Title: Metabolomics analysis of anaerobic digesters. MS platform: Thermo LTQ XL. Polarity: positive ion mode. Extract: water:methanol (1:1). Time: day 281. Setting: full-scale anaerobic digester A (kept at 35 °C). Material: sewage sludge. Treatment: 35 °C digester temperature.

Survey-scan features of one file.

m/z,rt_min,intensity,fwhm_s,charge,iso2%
524.451,0.67,9.1e3,6,-,-
253.161,0.67,7.9e3,6,-,-
380.336,0.69,3.9e4,6,1,-
584.559,0.69,2.7e4,5,1,-
570.543,0.69,2.4e4,5,1,-
363.310,0.69,2.2e4,5,-,-
556.528,0.69,1.5e4,6,-,-
104.992,0.69,1.0e4,14,-,-
319.263,0.69,8.4e3,8,-,-
225.148,0.69,8.3e3,11,-,-
258.242,0.71,1.6e5,4,1,-
228.195,0.71,5.8e4,6,1,-
214.180,0.71,1.1e4,6,-,-
352.305,0.71,1.1e4,6,-,-
221.174,0.71,8.2e3,6,-,-
253.179,0.71,7.5e3,12,-,-
243.170,0.72,2.7e4,4,-,-
237.102,0.72,1.8e4,4,-,-
317.247,0.72,1.4e4,10,1,-
298.273,0.72,9.3e3,6,-,-
120.966,0.72,9.1e3,9,-,-
482.368,0.72,7.9e3,7,-,-
279.216,0.72,7.3e3,5,-,-
207.158,0.74,6.3e4,6,-,-
244.226,0.74,2.6e4,4,-,-
452.393,0.74,1.8e4,10,1,-
286.118,0.74,1.3e4,15,-,-
224.185,0.74,1.2e4,6,-,-
510.435,0.74,1.1e4,7,-,-
598.451,0.74,1.1e4,4,-,-
287.057,0.74,7.8e3,4,-,-
333.206,0.74,7.6e3,6,-,-
88.075,0.75,3.0e5,12,-,-
438.378,0.75,3.1e4,6,-,-
231.159,0.75,2.5e4,6,-,-
249.169,0.75,1.5e4,8,-,-
227.164,0.75,1.1e4,4,-,-
335.278,0.75,7.6e3,7,-,-
271.151,0.75,7.6e3,5,-,-
266.196,0.75,7.3e3,6,-,-
424.362,0.77,6.6e4,5,1,-
159.043,0.77,4.1e4,8,-,-
324.237,0.77,2.5e4,6,-,-
490.351,0.77,2.4e4,4,-,-
396.331,0.77,2.0e4,4,-,-
286.237,0.77,1.9e4,5,-,-
162.945,0.77,1.1e4,7,-,-
172.132,0.77,1.1e4,4,-,-
554.462,0.77,8.7e3,5,-,-
144.982,0.78,1.4e5,5,-,-
288.253,0.78,1.1e5,4,1,-
502.372,0.78,7.9e4,4,1,-
482.404,0.78,6.2e4,4,-,-
146.980,0.78,4.6e4,7,-,-
142.016,0.78,3.8e4,7,-,-
496.419,0.78,3.0e4,5,-,-
382.279,0.78,2.9e4,7,-,-
440.321,0.78,1.8e4,6,-,-
111.066,0.78,1.3e4,28,-,-
479.275,0.78,7.1e3,8,-,-
64.015,0.80,3.8e5,7,-,-
251.185,0.80,2.4e5,3,-,-
193.143,0.80,1.9e5,3,-,-
309.227,0.80,1.5e5,3,-,-
526.430,0.80,7.2e4,3,-,-
468.388,0.80,6.2e4,4,-,-
558.420,0.80,5.3e4,3,-,-
367.269,0.80,5.3e4,3,-,-
297.242,0.80,4.3e4,3,-,-
273.167,0.80,3.9e4,4,-,-
546.398,0.80,3.6e4,4,-,-
540.445,0.80,2.7e4,3,-,-
498.363,0.80,1.3e4,7,-,-
324.069,0.81,7.8e4,6,-,-
284.221,0.81,7.2e4,4,-,-
570.456,0.81,6.6e4,4,-,-
512.414,0.81,6.5e4,3,-,-
600.466,0.81,5.0e4,5,-,-
114.091,0.81,4.9e4,4,-,-
244.190,0.81,3.3e4,4,-,-
308.095,0.81,2.9e4,6,-,-
118.086,0.81,2.8e4,4,-,-
389.250,0.81,2.2e4,3,-,-
316.284,0.81,2.1e4,5,-,-
672.487,0.81,1.9e4,4,-,-
279.231,0.81,1.5e4,3,-,-
268.097,0.81,1.5e4,19,-,-
194.623,0.81,7.5e3,24,-,-
300.289,0.83,1.7e5,3,-,-
289.161,0.83,2.4e4,5,-,-
556.403,0.83,1.9e4,7,-,-
333.187,0.83,1.5e4,6,-,-
242.175,0.83,1.5e4,5,-,-
246.206,0.83,1.4e4,16,-,-
267.180,0.83,1.4e4,4,-,-
268.096,0.83,1.3e4,17,-,-
66.149,0.83,9.4e3,9,-,-
258.242,0.84,1.2e5,4,-,-
181.028,0.84,1.3e4,5,-,-
140.001,0.84,1.2e4,9,-,-
